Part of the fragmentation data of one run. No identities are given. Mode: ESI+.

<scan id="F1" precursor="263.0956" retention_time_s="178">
<masses>82.0176 105.0128 114.9701 118.9956 120.0213 126.0410 130.0459 132.0405 133.0176 139.0507 146.0408 149.0271 155.0452 159.0469 160.0439 161.0614 163.0284 168.0535 170.0449 174.0726 177.0389 181.0623 183.0775 189.0378 189.9176 190.0699 196.0798 203.0734 205.0880 212.0856 225.0909 234.0857 240.0915 242.0632 251.0777 263.0949</masses>
<heights>5 6 4 4 5 4 5 5 4 12 19 6 12 12 5 22 11 21 5 4 6 26 20 6 5 11 6 16 5 15 6 7 7 5 7 100</heights>
</scan>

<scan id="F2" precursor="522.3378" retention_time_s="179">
<masses>87.0431 89.0587 131.0692 133.0847 134.0881 177.1109 221.1368 265.1628 271.1295 309.1901 353.2167 415.2515 459.2784 503.3062 504.3088 505.3122 520.3326 522.3369</masses>
<heights>4 40 2 42 3 23 8 5 7 3 3 3 3 100 22 5 91 5</heights>
</scan>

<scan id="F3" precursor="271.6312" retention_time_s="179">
<masses>89.0571 139.0531 145.0159 161.0624 163.0265 174.0716 181.0404 183.0758 189.0410 196.0845 205.0890 207.0538 218.1000 225.0616 227.1039 233.0689 240.1124 249.1164 250.1144 251.0791 252.0843 259.0863</masses>
<heights>9 6 32 22 25 21 4 25 25 22 14 42 9 6 52 38 6 100 6 45 5 4</heights>
</scan>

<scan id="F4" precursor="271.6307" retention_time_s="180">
<masses>89.0601 133.0310 145.0165 152.0615 161.0629 163.0256 174.0703 181.0368 183.0763 189.0422 196.0820 204.0833 205.0905 207.0529 218.0982 219.0786 227.1049 233.0663 249.0143 249.1158 251.0789</masses>
<heights>5 7 19 6 23 15 11 16 18 37 7 5 24 35 25 10 37 34 5 100 35</heights>
</scan>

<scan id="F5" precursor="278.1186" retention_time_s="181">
<masses>116.9595 119.0188 120.0461 139.0537 145.0164 146.0390 147.0369 149.0242 152.0567 155.0466 159.0302 159.0507 161.0659 163.0263 168.0525 174.0695 177.0437 181.0616 183.0764 189.0428 196.0813 203.0753 204.0757 205.0138 205.0908 207.0524 225.0839 227.1117 233.0706 234.0929 240.1105 249.1162 251.0810 252.0855 256.1084 278.1197</masses>
<heights>2 2 2 3 4 8 3 3 2 5 3 5 16 4 12 5 7 5 12 3 5 3 5 5 9 2 3 8 3 3 3 10 6 3 2 100</heights>
</scan>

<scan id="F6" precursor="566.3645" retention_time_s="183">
<masses>87.0430 89.0588 133.0846 134.0874 177.1107 221.1368 265.1631 293.1417 309.1895 547.3321 548.3350 549.3370 564.3589 566.3643</masses>
<heights>3 31 34 3 16 5 3 4 2 71 17 4 100 6</heights>
</scan>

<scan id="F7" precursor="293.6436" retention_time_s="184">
<masses>89.0586 133.0847 139.0490 145.0161 148.0550 152.0577 161.0628 163.0267 166.0917 174.0708 183.0777 189.0429 196.0856 205.0923 207.0518 208.0545 218.0964 225.0657 227.1031 233.0696 234.0718 240.1094 249.1163 251.0782 259.0836 262.1266 271.1295 277.0945</masses>
<heights>6 9 6 24 7 8 27 24 5 18 31 37 26 15 41 5 26 7 21 46 8 15 27 55 9 5 100 44</heights>
</scan>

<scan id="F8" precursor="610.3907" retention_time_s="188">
<masses>87.0430 89.0586 133.0845 134.0875 177.1111 221.1367 315.1546 591.3589 592.3629 593.3651 608.3853 610.3895</masses>
<heights>3 32 32 3 12 3 2 47 12 3 100 7</heights>
</scan>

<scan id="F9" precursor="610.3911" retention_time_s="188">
<masses>89.0587 133.0845 177.1112 221.1365 265.1634 591.3587 592.3615 593.3650 608.3853 610.3899</masses>
<heights>18 21 10 2 2 44 12 3 100 7</heights>
</scan>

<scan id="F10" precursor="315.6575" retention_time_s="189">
<masses>89.0598 90.0617 103.0392 111.0395 112.9910 133.9677 139.0523 144.0768 145.0152 161.0632 163.0265 166.0911 174.0743 177.1135 183.0786 188.1018 189.0426 196.0840 205.0927 207.0522 210.1132 218.0992 227.1053 233.0693 234.0693 240.1110 249.1167 251.0787 259.0934 262.1198 271.1298 277.0955 293.1443 303.1088 307.1766 315.6584</masses>
<heights>14 3 7 3 3 3 4 3 14 6 9 4 4 4 4 4 7 6 4 13 4 5 4 15 4 7 4 16 3 5 12 24 28 3 5 100</heights>
</scan>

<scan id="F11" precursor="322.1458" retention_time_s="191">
<masses>87.0419 89.0607 103.0363 133.0228 133.0840 136.0741 138.0498 139.0541 145.0171 146.0377 155.0480 159.0401 163.0258 164.0700 168.0531 173.0754 177.0578 181.0608 182.0808 183.0781 188.0979 200.1195 203.0703 205.0899 207.0506 218.0983 221.1352 251.0795 261.1282 271.1269 272.1258 277.0913 278.8912 293.1406 322.1443</masses>
<heights>6 10 26 4 4 10 4 3 4 9 4 6 5 30 4 15 4 7 12 4 7 4 9 7 4 4 4 8 5 5 4 6 3 4 100</heights>
</scan>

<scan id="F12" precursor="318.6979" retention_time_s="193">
<masses>80.0526 87.0432 89.0587 90.0635 91.0651 102.0664 111.0725 117.0881 124.0798 125.0813 131.0678 133.0842 134.0877 142.0909 146.0923 155.0983 164.1029 168.1003 177.1098 178.1158 199.1245 221.1400 283.1692 309.1888</masses>
<heights>14 4 100 5 3 32 8 2 18 2 3 96 9 2 8 26 2 3 35 4 6 7 2 2</heights>
</scan>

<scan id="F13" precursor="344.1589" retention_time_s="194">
<masses>89.0575 103.0359 103.0769 117.0364 133.0848 144.0766 147.0668 148.0560 159.0505 160.0520 166.0906 168.0550 173.0792 177.1094 181.0575 188.1009 195.0855 203.0736 207.0515 210.1190 221.0699 233.0704 241.0962 249.1140 251.0768 261.8859 262.1268 269.1119 271.1309 277.0897 293.1405 313.1429 333.7093 335.0977 336.6851 344.1583</masses>
<heights>8 10 8 4 6 4 4 5 6 7 7 9 17 7 9 9 5 5 7 9 4 6 4 4 7 5 5 7 4 4 5 4 4 4 5 100</heights>
</scan>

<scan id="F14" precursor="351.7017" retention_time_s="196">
<masses>80.0537 89.0585 90.0626 102.0669 107.0694 133.0841 134.0893 144.0759 145.0786 153.0818 155.0500 159.0484 166.0892 175.0969 177.1112 178.1131 188.1024 210.1140 217.1066 221.1378 222.1374 232.1315 233.0718 265.1688 283.1765 351.6992</masses>
<heights>2 100 5 2 4 66 5 60 2 3 3 3 66 3 24 3 37 12 3 10 3 6 3 2 6 2</heights>
</scan>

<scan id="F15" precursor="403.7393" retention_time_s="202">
<masses>89.0587 90.0615 133.0852 144.0762 146.0943 155.0971 166.0895 175.0964 177.1111 178.1130 188.1029 189.0440 199.1236 210.1157 218.1031 221.1387 232.1293 233.0674 243.1501 254.1431 265.1661 276.1566 351.1964 373.2093 381.1977 384.2335 384.7395 392.7507 393.2474 395.2264 395.7256 396.2269 402.1817</masses>
<heights>100 8 84 39 5 5 43 4 45 4 41 4 6 28 4 11 17 4 4 16 7 9 5 5 9 17 11 8 4 81 21 9 4</heights>
</scan>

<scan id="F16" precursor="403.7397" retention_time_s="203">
<masses>87.0426 89.0586 122.0625 133.0840 134.0884 144.0763 155.0992 166.0887 177.1116 188.1024 189.0411 195.1227 199.1244 210.1143 217.1016 221.1378 232.1280 233.0673 254.1424 276.1567 277.0923 298.1697 373.2096 381.1967 384.2354 384.7381 385.2384 395.2264 395.7291 396.2289</masses>
<heights>4 100 4 67 5 46 11 40 41 51 4 4 5 35 4 17 24 6 13 9 4 5 8 5 26 12 5 65 22 8</heights>
</scan>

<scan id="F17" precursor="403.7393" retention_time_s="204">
<masses>89.0586 90.0620 102.0656 103.0387 133.0846 134.0867 144.0760 151.0662 155.0972 166.0894 173.0770 175.0946 177.1100 188.1022 195.0926 199.1235 210.1154 218.1030 221.1376 232.1279 233.0701 243.1524 254.1432 265.1657 276.1526 373.2138 381.1958 384.2328 384.7392 392.7444 395.2277 395.7241 396.2282</masses>
<heights>100 9 8 11 80 10 43 10 6 51 6 8 34 55 8 10 39 6 21 35 6 7 18 6 10 10 6 18 11 5 57 20 9</heights>
</scan>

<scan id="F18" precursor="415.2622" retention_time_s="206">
<masses>80.0545 87.0412 89.0583 90.0599 102.0657 103.0354 107.0687 111.0733 124.0787 131.0700 133.0845 134.0873 144.0759 146.0944 155.0985 166.0886 168.1094 175.0963 177.1106 178.1148 188.1013 195.0926 199.1243 210.1146 217.1038 219.1220 221.1383 232.1308 243.1490 254.1445 265.1617 406.2465 406.7509 413.2083 413.7045</masses>
<heights>4 8 100 4 12 4 3 3 7 4 92 3 18 3 13 20 4 5 46 5 19 4 13 6 4 3 23 8 16 4 8 15 4 14 5</heights>
</scan>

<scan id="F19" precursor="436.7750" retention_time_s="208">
<masses>80.0539 87.0417 89.0585 90.0615 102.0664 103.0390 107.0679 124.0798 131.0672 133.0845 134.0872 144.0753 155.0985 166.0890 175.0976 177.1111 188.1008 199.1245 210.1144 221.1387 232.1253 239.1501 243.1499 254.1401 265.1641 283.1744 309.1927 353.2175 428.2619 428.7654 435.2212 436.7735</masses>
<heights>5 7 100 3 6 3 3 9 6 98 6 22 18 22 6 63 17 23 13 36 6 4 11 4 9 3 4 3 15 4 33 4</heights>
</scan>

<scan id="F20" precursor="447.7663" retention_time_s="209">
<masses>87.0417 89.0585 90.0612 103.0392 122.0632 131.0708 133.0845 144.0765 155.0979 166.0907 173.0828 177.1111 188.1028 189.0435 197.1183 199.1254 210.1157 217.1060 221.1382 232.1277 233.0678 254.1405 265.1630 274.1833 276.1359 276.1568 309.1840 425.2216 428.2648 436.7744 437.2769 439.2524 439.7540 440.2591</masses>
<heights>11 100 5 8 5 10 86 28 6 25 5 30 56 6 5 7 22 5 37 14 8 25 7 5 6 9 5 8 22 15 6 60 23 6</heights>
</scan>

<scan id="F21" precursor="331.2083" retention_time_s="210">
<masses>93.0664 107.0845 109.0634 121.0116 124.0795 146.0983 165.0644 168.1057 191.0812 200.8971 202.9753 206.0396 206.1498 210.1492 211.0606 231.0951 247.0865 256.0897 263.1201 265.0432 273.0916 284.2268 301.1273 315.1339 321.0937 329.1194 329.1878 331.2081</masses>
<heights>4 2 3 2 2 2 3 4 3 3 2 3 3 3 3 2 5 2 2 3 2 3 3 3 2 2 15 100</heights>
</scan>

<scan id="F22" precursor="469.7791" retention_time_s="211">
<masses>89.0587 102.0664 133.0845 134.0869 144.0760 166.0893 177.1109 178.1130 188.1019 199.1235 210.1163 221.1374 222.1375 232.1294 233.0703 254.1416 261.1311 265.1618 276.1564 439.2526 450.2759 450.7766 458.7899 459.2961 461.2657 461.7681 462.2742</masses>
<heights>100 5 87 11 23 41 43 7 33 11 46 33 4 23 5 19 4 6 10 7 12 8 21 6 72 28 10</heights>
</scan>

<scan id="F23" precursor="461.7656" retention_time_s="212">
<masses>87.0411 89.0585 90.0611 102.0673 103.0366 117.0932 124.0793 133.0851 134.0911 144.0771 155.0980 166.0879 173.0744 175.0951 177.1113 188.1028 207.1319 210.1142 211.1204 221.1358 232.1290 254.1397 283.1419 309.1857 348.1957 435.2290 439.2543 450.7748 459.2526 459.2884</masses>
<heights>6 100 13 14 17 6 7 72 5 38 15 23 6 6 39 37 5 8 7 28 17 6 7 5 4 5 9 5 5 7</heights>
</scan>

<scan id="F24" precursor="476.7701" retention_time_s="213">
<masses>87.0404 89.0582 102.0714 103.0387 124.0786 131.0711 133.0849 147.0687 174.0710 177.1101 188.0987 189.0429 199.1212 210.1176 221.1396 232.1293 235.1201 244.1657 254.1423 265.1672 277.1513 294.1713 295.6836 298.1707 316.1326 405.1658 406.1866 437.2285 457.2689 459.2672 466.2890 468.2542 468.7577 473.2604 473.7620 476.7693</masses>
<heights>16 80 23 49 24 17 100 23 13 89 17 15 15 18 29 23 18 18 26 17 19 25 13 16 14 14 16 14 22 13 14 68 24 16 17 23</heights>
</scan>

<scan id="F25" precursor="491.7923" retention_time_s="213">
<masses>89.0584 102.0679 131.0689 133.0844 134.0870 144.0767 155.0990 166.0894 177.1106 178.1166 188.1025 199.0892 210.1144 221.1366 232.1278 233.0698 240.1140 243.1493 254.1417 265.1589 276.1545 298.1678 461.2614 469.2453 472.2858 472.7867 473.2981 480.8036 481.8035 483.2808 483.7841 484.2788</masses>
<heights>83 11 9 100 9 16 9 49 52 7 33 6 27 12 34 6 7 9 30 6 18 7 9 7 24 12 6 25 7 84 46 11</heights>
</scan>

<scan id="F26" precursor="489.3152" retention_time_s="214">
<masses>89.0588 102.0666 117.0850 133.0849 134.0861 144.0750 166.0886 175.0948 177.1100 178.1092 188.1040 197.1077 199.1229 210.1135 221.1382 232.1328 243.1582 254.1407 262.1268 265.1626 305.1579 320.1820 327.1949 458.7465 461.2700 472.2916 472.7911 480.7957 481.3036 481.8049 483.2777 483.7826 486.2453 486.7314 487.2642 487.7617</masses>
<heights>100 5 6 92 7 20 58 10 49 5 22 5 9 31 18 22 5 16 5 5 5 6 5 5 6 5 6 18 11 8 49 17 8 12 54 30</heights>
</scan>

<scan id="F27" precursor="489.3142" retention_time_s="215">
<masses>87.0467 89.0588 102.0667 103.0358 124.0783 131.0721 133.0853 144.0748 147.0687 149.0267 166.0878 173.0812 177.1095 188.1026 193.0494 199.0976 199.1220 210.1188 221.1369 243.1484 250.1413 265.1694 272.1601 283.1722 305.1561 327.2072 472.7977 480.8022 481.3079 483.2824 483.7790 484.2906 486.2148 486.7311 487.2573 487.7558</masses>
<heights>15 98 14 21 11 9 100 46 11 9 53 9 47 28 14 11 9 33 32 20 11 15 9 9 10 9 15 21 9 50 16 9 12 12 45 15</heights>
</scan>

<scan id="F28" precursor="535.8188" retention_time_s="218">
<masses>89.0588 90.0625 133.0837 134.0878 144.0760 166.0897 177.1112 188.1016 193.0470 210.1146 221.1353 232.1274 252.1665 254.1422 265.1667 276.1549 295.6906 298.1686 309.1882 505.2899 516.3133 516.8198 524.8278 525.3315 525.8341 527.3066 527.8042 528.3102 533.3403 533.8379 535.8165</masses>
<heights>74 16 82 7 28 22 42 31 12 37 21 32 6 43 9 21 10 12 9 8 13 13 33 22 11 100 65 8 16 11 77</heights>
</scan>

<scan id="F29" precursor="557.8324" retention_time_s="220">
<masses>87.0417 89.0588 133.0846 134.0878 144.0737 166.0906 177.1102 188.1032 210.1168 221.1334 232.1291 243.1487 254.1405 265.1723 266.1659 276.1546 298.1711 309.1895 320.1765 353.2160 538.3389 546.8429 547.3419 547.8459 549.3196 549.8199 550.3213 550.8295 555.2058 555.3518 555.8617 557.8320</masses>
<heights>7 62 74 7 17 18 36 23 33 14 20 8 17 6 5 11 5 7 5 5 6 25 15 10 86 38 10 5 10 18 9 100</heights>
</scan>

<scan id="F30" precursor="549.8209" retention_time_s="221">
<masses>89.0587 90.0612 111.0724 117.0905 131.0684 133.0846 135.0935 144.0738 155.0967 159.1033 166.0896 175.0987 177.1112 178.1123 188.1015 189.1086 199.1254 210.1156 219.1242 221.1358 232.1276 243.1534 254.1405 265.1655 276.1594 295.6899 309.1915 397.2398 450.7694 525.2919 546.8400 547.3222 547.8438 549.8157</masses>
<heights>100 5 5 6 7 100 4 28 15 5 27 6 59 7 19 5 20 30 5 27 20 5 22 8 13 4 7 5 4 6 5 7 6 10</heights>
</scan>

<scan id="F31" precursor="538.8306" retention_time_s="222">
<masses>77.0618 80.0528 89.0591 102.0647 103.0390 107.0707 133.0841 134.0912 146.0883 155.0970 163.1200 168.1042 170.1640 174.9993 177.1083 190.1182 195.1279 199.1216 210.0726 219.1251 220.1178 221.1381 243.1519 265.1656 283.1859 309.1799 353.2188 371.2214 375.0672 430.2458 444.9673 450.2153 503.2999 504.2634 534.3063 537.3176</masses>
<heights>6 16 100 13 9 10 94 6 6 54 7 5 5 7 80 14 6 19 5 8 5 25 15 21 11 6 7 5 6 6 6 6 5 7 9 7</heights>
</scan>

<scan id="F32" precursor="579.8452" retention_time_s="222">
<masses>89.0587 131.0665 133.0843 144.0759 166.0867 177.1093 178.1173 188.1031 193.0497 210.1163 221.1359 232.1291 254.1407 265.1650 276.1566 298.1702 309.1867 320.1819 560.3449 563.2628 568.8535 569.3514 569.8529 571.3331 571.8317 572.3201 577.3094 577.3707 577.8701 578.3271 579.8459</masses>
<heights>45 5 62 11 12 38 8 16 15 18 11 12 18 11 13 7 5 7 11 9 22 17 6 71 20 9 5 16 21 5 100</heights>
</scan>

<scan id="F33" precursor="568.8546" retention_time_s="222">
<masses>80.0533 87.0439 89.0587 102.0662 103.0745 117.0901 131.0678 133.0843 134.0874 144.0748 155.0971 166.0890 177.1112 178.1140 188.1022 199.1231 208.1367 210.1138 221.1380 230.1538 232.1271 243.1519 254.1452 265.1592 274.1790 276.1528 283.1735 295.6908 298.1688 397.2416 560.3479 560.8499 567.2991 568.8495</masses>
<heights>4 4 91 6 6 6 7 100 11 17 12 18 71 5 14 17 4 12 29 8 14 9 11 6 5 9 8 6 8 4 11 4 37 14</heights>
</scan>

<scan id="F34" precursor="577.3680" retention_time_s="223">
<masses>89.0593 117.0904 131.0692 133.0833 144.0771 149.0231 166.0913 177.1093 178.1123 188.1037 193.0449 199.1275 210.1137 221.1384 232.1271 254.1417 277.0974 287.1428 298.1746 365.1468 479.2464 560.3485 560.8422 568.8530 569.3539 571.3365 571.8328 572.3433 575.2432 575.3164 575.7719 575.8231 577.3692</masses>
<heights>75 14 11 100 13 11 16 33 17 23 15 13 32 16 11 20 11 10 10 14 12 14 13 67 27 65 60 12 15 37 11 23 48</heights>
</scan>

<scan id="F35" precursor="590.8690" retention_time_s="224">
<masses>80.0520 87.0408 89.0589 117.0904 131.0684 133.0852 134.0863 135.0890 144.0770 155.0957 166.0901 175.0964 177.1108 178.1109 188.1047 199.1231 210.1160 221.1367 232.1251 243.1505 254.1415 265.1649 276.1599 282.1873 295.6927 309.1908 397.2394 527.3030 582.8484 589.2413 589.3152 590.8676</masses>
<heights>8 6 79 8 11 100 5 6 16 6 15 5 52 6 13 8 18 35 12 20 14 10 13 5 7 5 6 5 6 5 45 27</heights>
</scan>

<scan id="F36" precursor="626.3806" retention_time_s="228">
<masses>80.0528 87.0430 89.0588 102.0661 124.0791 131.0667 133.0853 155.0971 175.0923 177.1122 178.1134 199.1254 221.1379 243.1525 243.9408 245.9328 247.9310 265.1660 269.9361 289.9427 290.9240 331.9593 476.9957 477.9958 541.0103 559.0139 615.3622 615.8621 619.8680 622.0277 623.0318 623.3345 623.8701 624.0355 624.3669 624.8766</masses>
<heights>3 2 25 4 3 2 30 5 3 22 3 5 14 8 2 3 2 7 3 4 3 2 3 3 6 3 2 3 3 6 100 3 9 29 5 6</heights>
</scan>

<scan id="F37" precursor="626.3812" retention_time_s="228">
<masses>89.0588 124.0792 133.0839 155.0981 177.1105 199.1246 212.9131 219.1217 221.1364 228.9108 243.1520 243.9377 245.9341 247.9284 248.9150 265.1615 274.9305 287.1790 287.9478 289.9402 301.1530 309.1932 329.9621 331.9541 351.9607 478.9950 541.0056 559.0149 622.0204 623.0315 623.8593 624.0349 624.3776</masses>
<heights>19 5 25 4 12 4 2 2 8 2 3 4 7 3 3 5 2 2 2 3 2 4 2 2 3 2 4 4 4 100 4 28 3</heights>
</scan>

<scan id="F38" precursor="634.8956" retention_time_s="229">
<masses>87.0414 89.0577 102.0691 103.0406 131.0662 133.0853 134.0847 144.0770 146.0941 166.0881 177.1089 199.1232 208.1339 210.1161 221.1406 232.1251 243.1161 252.1657 254.1400 265.1601 331.2059 391.1869 421.7389 503.3050 542.5768 626.8862 631.3710 631.8666 632.3558 633.3101 633.3491 634.8903</masses>
<heights>25 79 13 15 20 100 15 36 24 12 41 21 10 11 56 17 16 16 29 23 10 17 10 10 14 10 12 11 10 16 18 35</heights>
</scan>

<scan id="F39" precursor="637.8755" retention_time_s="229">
<masses>87.0432 89.0574 102.0660 124.0785 131.0663 132.0744 133.0570 133.0850 144.0739 166.0846 177.1121 181.0571 188.1015 199.1215 210.1145 221.1020 221.1366 222.1372 231.1198 232.1283 243.1527 249.1577 254.1449 296.1859 296.9966 299.1659 348.1794 441.2535 488.1424 509.3476 517.2944 626.8879 634.8516 634.8984 635.3882 636.3044</masses>
<heights>11 100 12 19 15 11 10 72 10 8 66 10 8 12 12 10 23 10 9 17 12 8 14 10 8 11 9 11 8 8 8 9 15 8 9 14</heights>
</scan>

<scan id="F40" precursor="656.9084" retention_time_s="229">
<masses>87.0418 89.0583 90.0610 99.0468 107.0838 113.0584 129.0346 131.0649 133.0852 155.1004 177.1089 188.1035 199.1238 210.1160 221.1384 222.0156 232.1310 243.1556 254.1401 265.1651 274.1836 290.1670 329.6873 397.1598 441.0228 477.7267 523.2713 530.9453 573.3397 602.0215 613.3422 648.4064 653.3765 655.3570 656.9124</masses>
<heights>17 100 9 7 6 7 7 10 95 12 68 14 18 14 28 6 25 12 37 18 8 7 7 9 7 7 8 7 8 9 8 8 12 63 21</heights>
</scan>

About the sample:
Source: Homo sapiens
MS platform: maXis
Study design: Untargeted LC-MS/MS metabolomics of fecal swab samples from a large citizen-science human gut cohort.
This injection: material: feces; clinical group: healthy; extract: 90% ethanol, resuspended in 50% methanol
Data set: AmericanGut3K dataset
Accession: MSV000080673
